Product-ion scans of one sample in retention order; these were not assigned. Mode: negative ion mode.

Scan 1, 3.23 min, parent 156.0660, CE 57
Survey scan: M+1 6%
57.1386; 60 | 119.1002; 59 | 156.0659; 100

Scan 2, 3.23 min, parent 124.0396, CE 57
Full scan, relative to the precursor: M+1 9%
117.9611; 45 | 124.0399; 100

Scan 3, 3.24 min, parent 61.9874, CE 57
60.0079; 3 | 61.9875; 100

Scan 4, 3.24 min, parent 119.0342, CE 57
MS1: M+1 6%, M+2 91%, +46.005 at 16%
53.0244; 94 | 56.0144; 87 | 73.9411; 93 | 119.0332; 100

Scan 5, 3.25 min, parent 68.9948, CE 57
50.8595; 6 | 54.3862; 6 | 54.8207; 6 | 68.9948; 100

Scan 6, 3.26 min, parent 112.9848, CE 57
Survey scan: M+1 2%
68.9949; 100 | 112.9847; 3

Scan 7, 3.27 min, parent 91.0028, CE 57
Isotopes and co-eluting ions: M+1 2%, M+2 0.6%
67.7474; 100

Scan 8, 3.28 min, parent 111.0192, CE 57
66.6840; 61 | 75.9682; 79 | 82.7450; 75 | 88.5828; 70 | 103.3256; 77 | 111.0189; 100

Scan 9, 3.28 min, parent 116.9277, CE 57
73.0285; 7 | 99.9250; 72 | 104.5411; 3 | 116.9277; 100

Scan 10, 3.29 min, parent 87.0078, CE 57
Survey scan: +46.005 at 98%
61.2160; 95 | 64.6056; 92 | 72.0159; 100 | 72.4939; 99

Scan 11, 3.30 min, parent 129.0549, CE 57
51.5542; 94 | 52.0535; 92 | 63.1616; 87 | 66.5910; 96 | 69.9661; 97 | 89.6805; 88 | 93.1948; 100 | 97.3774; 99

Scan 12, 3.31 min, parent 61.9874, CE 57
55.2247; 2 | 61.9874; 100

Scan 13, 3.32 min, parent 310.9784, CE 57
401.4547; 99 | 418.7162; 98 | 429.7086; 87 | 528.3157; 98 | 2019.9008; 100

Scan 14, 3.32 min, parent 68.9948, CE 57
55.1145; 6 | 68.9948; 100

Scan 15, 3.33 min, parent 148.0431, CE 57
101.8504; 100 | 132.6715; 85

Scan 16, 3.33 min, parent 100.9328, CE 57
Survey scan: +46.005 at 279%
65.2974; 83 | 97.1641; 86 | 100.9328; 100

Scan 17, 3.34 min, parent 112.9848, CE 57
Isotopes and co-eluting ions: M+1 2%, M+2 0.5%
68.9949; 100 | 112.9849; 4

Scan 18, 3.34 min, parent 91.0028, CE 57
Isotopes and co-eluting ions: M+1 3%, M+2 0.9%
57.5655; 100 | 66.7959; 90 | 72.0243; 85

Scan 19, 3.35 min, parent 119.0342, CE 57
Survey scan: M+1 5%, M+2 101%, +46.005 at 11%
52.5727; 100 | 93.6343; 99

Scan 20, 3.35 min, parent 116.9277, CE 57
73.0285; 7 | 74.8593; 3 | 77.7508; 3 | 81.7476; 3 | 99.9249; 82 | 116.9277; 100

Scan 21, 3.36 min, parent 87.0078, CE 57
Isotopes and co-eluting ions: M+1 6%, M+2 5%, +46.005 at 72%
52.3268; 100

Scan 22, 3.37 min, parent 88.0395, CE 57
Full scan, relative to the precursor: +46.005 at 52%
76.9439; 32 | 88.0393; 100

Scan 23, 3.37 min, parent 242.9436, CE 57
394.6143; 69 | 394.8775; 68 | 404.2090; 65 | 491.3151; 73 | 575.3652; 65 | 589.8488; 71 | 1288.0223; 100 | 4099.3916; 97

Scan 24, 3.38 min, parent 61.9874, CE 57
60.0856; 2 | 61.9874; 100

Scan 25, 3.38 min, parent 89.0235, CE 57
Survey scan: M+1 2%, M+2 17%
62.7225; 41 | 78.8643; 38 | 89.0235; 100

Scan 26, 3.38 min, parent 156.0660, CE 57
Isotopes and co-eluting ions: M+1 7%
68.7841; 56 | 97.9418; 53 | 122.3686; 48 | 138.4303; 52 | 156.0655; 100

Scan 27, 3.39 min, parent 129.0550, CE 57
53.4824; 85 | 59.6292; 87 | 63.2289; 83 | 65.4526; 100 | 92.8106; 88 | 104.9412; 100

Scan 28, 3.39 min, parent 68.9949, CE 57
68.9949; 100

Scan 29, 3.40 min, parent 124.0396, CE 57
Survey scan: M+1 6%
73.8607; 44 | 124.0396; 100

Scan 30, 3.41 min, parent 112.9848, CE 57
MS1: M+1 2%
68.9949; 100 | 112.9846; 4

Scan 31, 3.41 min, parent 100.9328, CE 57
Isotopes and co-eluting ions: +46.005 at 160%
99.9248; 100 | 100.9250; 17 | 100.9324; 19

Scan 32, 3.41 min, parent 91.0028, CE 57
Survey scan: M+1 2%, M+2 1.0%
54.3212; 98 | 54.5364; 100 | 56.5070; 99

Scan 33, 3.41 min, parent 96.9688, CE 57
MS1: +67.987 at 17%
78.9582; 100 | 79.9571; 2 | 96.9687; 10

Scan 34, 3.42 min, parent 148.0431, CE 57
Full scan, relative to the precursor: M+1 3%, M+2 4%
50.1390; 90 | 53.0752; 100 | 55.2231; 76 | 61.2477; 85 | 75.9912; 83

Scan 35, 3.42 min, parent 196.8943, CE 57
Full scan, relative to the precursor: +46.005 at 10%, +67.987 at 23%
78.9582; 100 | 136.0747; 12 | 152.9048; 60 | 196.8946; 62

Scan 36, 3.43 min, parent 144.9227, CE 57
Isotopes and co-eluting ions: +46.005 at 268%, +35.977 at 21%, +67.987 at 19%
51.2390; 47 | 115.1721; 51 | 115.9195; 100

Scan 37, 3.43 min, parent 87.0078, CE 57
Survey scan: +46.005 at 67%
63.0199; 92 | 79.9945; 100

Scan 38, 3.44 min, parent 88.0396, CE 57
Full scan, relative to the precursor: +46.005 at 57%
57.5622; 52 | 72.4014; 48 | 88.0395; 100

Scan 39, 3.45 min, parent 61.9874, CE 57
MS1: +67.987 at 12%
52.5621; 2 | 61.9874; 100

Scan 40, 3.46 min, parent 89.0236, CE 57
69.6623; 31 | 72.6476; 35 | 84.4591; 34 | 89.0236; 100

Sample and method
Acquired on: Thermo Q Exactive HF hybrid Orbitrap
Run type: medium control
Treatment: Praziquantel
Dose: 20 µM
Material: bacterial growth medium
Medium: Brain Heart Infusion
Project: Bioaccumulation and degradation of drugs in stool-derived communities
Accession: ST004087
